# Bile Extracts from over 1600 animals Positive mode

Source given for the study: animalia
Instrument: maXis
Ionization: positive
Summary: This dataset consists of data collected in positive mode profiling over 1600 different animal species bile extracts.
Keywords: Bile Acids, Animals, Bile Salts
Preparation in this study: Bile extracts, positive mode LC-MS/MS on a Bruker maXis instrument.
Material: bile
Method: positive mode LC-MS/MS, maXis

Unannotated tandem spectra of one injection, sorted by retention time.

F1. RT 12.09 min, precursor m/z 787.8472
{226.9514, 999}
{243.9452, 237}
{158.9651, 161}
{243.9234, 110}
{362.9258, 83}
{336.9211, 81}
{447.8838, 71}
{379.9183, 69}
{315.0009, 62}
{312.0353, 61}
{294.9371, 50}
{176.0734, 48}
{226.8902, 48}
{268.9436, 44}

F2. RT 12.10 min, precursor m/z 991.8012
{226.9532, 999}
{362.9240, 386}
{158.9683, 342}
{430.9129, 224}
{243.9434, 189}
{498.9080, 184}
{379.9183, 181}
{447.9170, 158}
{294.9458, 128}
{447.8715, 125}
{515.8709, 113}
{226.9008, 107}
{216.9189, 97}
{227.9580, 84}

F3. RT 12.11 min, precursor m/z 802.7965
{226.9531, 999}
{158.9668, 148}
{362.9278, 103}
{430.9011, 96}
{200.9572, 96}
{243.9479, 79}
{420.8950, 62}
{447.8905, 57}
{270.9700, 53}
{362.8880, 51}
{294.9094, 47}
{135.0045, 44}
{132.9873, 43}
{294.9443, 43}

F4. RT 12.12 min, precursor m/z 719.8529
{226.9507, 999}
{243.9396, 477}
{158.9678, 224}
{362.9281, 136}
{175.9535, 135}
{200.9496, 130}
{227.9541, 80}
{294.9330, 76}
{380.9608, 72}
{312.0231, 67}
{174.9363, 55}
{312.9443, 54}
{174.9568, 50}
{447.8721, 50}

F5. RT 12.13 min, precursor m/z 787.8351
{226.9524, 999}
{243.9410, 372}
{158.9676, 224}
{362.9197, 139}
{379.9134, 130}
{175.9533, 120}
{226.9096, 114}
{294.9456, 107}
{447.8832, 106}
{648.5529, 86}
{310.9306, 73}
{200.9366, 64}
{107.9701, 59}
{200.9575, 58}

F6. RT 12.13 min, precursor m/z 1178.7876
{226.9488, 999}
{430.9093, 617}
{158.9640, 282}
{362.9192, 258}
{498.9057, 193}
{294.9377, 135}
{770.8445, 128}
{216.9164, 114}
{227.9517, 109}
{634.8699, 107}
{838.8593, 102}
{200.9536, 94}
{430.7789, 91}
{702.8578, 85}

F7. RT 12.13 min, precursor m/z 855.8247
{226.9513, 999}
{243.9420, 372}
{158.9652, 264}
{362.9266, 248}
{311.9210, 184}
{200.9541, 131}
{379.9175, 105}
{216.9144, 100}
{447.9021, 94}
{430.9245, 89}
{378.8797, 74}
{228.9597, 53}
{294.9519, 53}
{312.8295, 51}

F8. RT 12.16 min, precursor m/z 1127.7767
{226.9512, 999}
{362.9326, 313}
{158.9622, 248}
{430.9053, 236}
{294.9428, 183}
{243.9410, 168}
{447.8783, 157}
{566.8749, 134}
{226.8998, 115}
{362.8889, 101}
{583.8768, 101}
{515.9127, 96}
{456.8353, 86}
{602.3140, 79}

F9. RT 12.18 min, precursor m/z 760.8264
{226.9513, 999}
{216.9237, 488}
{158.9662, 290}
{200.9516, 268}
{218.9211, 159}
{294.9384, 107}
{352.8983, 86}
{560.2761, 74}
{184.0714, 73}
{353.8944, 69}
{336.9233, 63}
{134.9909, 61}
{164.0122, 51}
{174.9548, 51}

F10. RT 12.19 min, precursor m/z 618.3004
{618.3048, 999}
{540.0010, 134}
{226.9481, 108}
{616.2859, 100}
{558.0153, 76}
{226.0087, 73}
{477.9896, 70}
{477.9690, 54}
{200.9595, 54}
{204.9794, 52}
{393.9587, 47}
{415.9760, 37}
{455.9625, 36}
{169.9851, 35}

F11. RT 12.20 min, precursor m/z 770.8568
{226.9516, 999}
{362.9243, 331}
{430.9143, 292}
{158.9672, 106}
{294.9411, 92}
{498.9063, 56}
{566.8890, 31}
{227.9557, 29}
{363.9347, 26}
{432.9123, 23}

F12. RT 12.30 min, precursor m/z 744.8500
{200.9550, 999}
{336.9220, 397}
{226.9554, 390}
{404.9180, 184}
{184.0754, 163}
{378.9105, 95}
{540.8903, 75}
{270.9686, 71}
{560.4763, 53}
{146.9749, 51}
{472.8906, 48}
{158.9669, 47}
{325.2200, 46}
{336.8768, 46}

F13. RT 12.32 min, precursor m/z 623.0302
{540.0044, 999}
{623.0312, 937}
{477.9848, 543}
{558.0197, 349}
{455.9865, 277}
{475.9922, 273}
{393.9729, 253}
{351.9521, 172}
{415.9718, 170}
{540.9996, 159}
{331.9519, 153}
{413.9722, 152}
{478.9956, 101}
{247.9365, 92}

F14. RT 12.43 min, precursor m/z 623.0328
{623.0333, 999}
{540.0070, 974}
{477.9891, 429}
{558.0172, 350}
{393.9690, 234}
{475.9933, 227}
{455.9894, 220}
{413.9738, 161}
{415.9723, 143}
{541.0136, 132}
{331.9531, 124}
{351.9621, 116}
{289.9417, 69}
{269.9392, 67}

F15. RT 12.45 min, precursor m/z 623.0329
{540.0054, 999}
{623.0332, 990}
{477.9880, 369}
{558.0182, 343}
{475.9945, 232}
{393.9732, 209}
{455.9864, 205}
{415.9688, 160}
{413.9767, 157}
{541.0052, 120}
{331.9576, 111}
{289.9448, 89}
{457.9799, 81}
{351.9602, 66}

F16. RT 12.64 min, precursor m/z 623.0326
{623.0327, 999}
{540.0060, 997}
{477.9885, 442}
{558.0168, 374}
{393.9703, 287}
{475.9963, 263}
{455.9874, 236}
{331.9529, 153}
{413.9772, 151}
{415.9703, 143}
{541.0093, 124}
{289.9448, 120}
{351.9578, 104}
{457.9787, 89}

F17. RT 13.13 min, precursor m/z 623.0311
{623.0329, 999}
{540.0058, 990}
{477.9886, 380}
{558.0153, 355}
{455.9877, 232}
{393.9678, 229}
{475.9922, 219}
{413.9764, 164}
{415.9722, 136}
{331.9525, 128}
{351.9590, 104}
{541.0051, 104}
{289.9438, 87}
{457.9823, 71}

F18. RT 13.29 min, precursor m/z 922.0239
{922.0236, 999}
{301.1438, 107}
{622.0348, 48}
{148.9916, 45}
{806.9152, 39}
{677.9794, 38}

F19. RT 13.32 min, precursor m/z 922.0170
{922.0223, 999}
{301.1350, 120}
{790.0419, 72}
{333.2390, 70}
{231.1376, 51}
{644.0253, 50}
{622.0485, 46}
{713.9521, 41}

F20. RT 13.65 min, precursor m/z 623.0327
{540.0060, 999}
{623.0320, 892}
{477.9897, 421}
{558.0165, 352}
{455.9871, 224}
{475.9950, 210}
{393.9681, 209}
{415.9721, 142}
{413.9764, 136}
{331.9535, 131}
{541.0095, 110}
{351.9583, 98}
{289.9428, 74}
{457.9798, 68}

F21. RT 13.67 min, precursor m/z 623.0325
{540.0057, 999}
{623.0314, 873}
{477.9887, 355}
{558.0159, 313}
{475.9921, 244}
{393.9702, 212}
{455.9898, 204}
{415.9716, 150}
{413.9773, 141}
{541.0088, 120}
{351.9608, 117}
{331.9549, 114}
{289.9432, 76}
{395.9655, 55}
